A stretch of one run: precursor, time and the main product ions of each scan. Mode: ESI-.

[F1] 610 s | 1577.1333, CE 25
[259.2440;6, 283.2643;43, 284.2664;11, 301.2283;18, 303.2330;100, 304.2365;29, 480.3091;9, 481.3140;4, 766.5374;48, 767.5429;49]

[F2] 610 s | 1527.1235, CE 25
[85.2826;5, 161.5509;5, 283.2644;41, 284.2663;11, 303.2327;100, 304.2361;39, 480.3056;12, 766.5378;50, 767.5426;58, 1434.8324;5]

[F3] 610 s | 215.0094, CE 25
[214.9611;1, 214.9702;1, 215.0093;100, 215.0481;1, 215.0587;1, 215.1279;1]

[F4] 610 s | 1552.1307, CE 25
[259.2433;6, 283.2642;40, 303.2328;100, 480.3091;11, 766.5397;80]

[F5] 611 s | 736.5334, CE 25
[259.2427;6, 303.2327;100, 432.2888;6, 450.2993;15, 736.5306;26]

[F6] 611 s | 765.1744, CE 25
[255.2319;49, 256.2369;41, 281.2470;35, 288.2969;17, 301.2117;27, 302.2206;18, 303.2349;100, 304.2363;73, 486.5017;17, 705.5563;28]

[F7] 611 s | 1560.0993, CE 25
[283.2642;64, 284.2674;18, 303.2330;100, 304.2363;30, 329.2485;68, 330.2519;25, 766.5396;38, 767.5433;39, 792.5558;45, 793.5590;48]

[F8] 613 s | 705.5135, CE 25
[80.9406;5, 147.8204;6, 279.2325;100, 283.1274;7, 301.2194;20, 397.2799;8, 469.1184;8, 554.3558;8]

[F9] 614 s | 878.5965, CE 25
[168.0420;2, 229.1947;1, 283.2361;3, 283.2693;16, 301.2250;2, 303.2331;2, 327.2326;32, 508.3395;6, 818.5706;31, 878.6039;100]

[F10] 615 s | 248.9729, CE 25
[248.9730;100, 249.0353;1, 249.1496;1]

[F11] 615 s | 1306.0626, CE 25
[140.0110;4, 259.2437;5, 283.2642;36, 301.2150;3, 303.2329;100, 480.3088;10, 766.5397;77]

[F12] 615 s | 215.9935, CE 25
[144.0078;2, 215.9931;100]

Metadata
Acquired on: Thermo Q Exactive Plus Orbitrap
Run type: pooled QC
Method: negative mode, reversed phase C18
Sample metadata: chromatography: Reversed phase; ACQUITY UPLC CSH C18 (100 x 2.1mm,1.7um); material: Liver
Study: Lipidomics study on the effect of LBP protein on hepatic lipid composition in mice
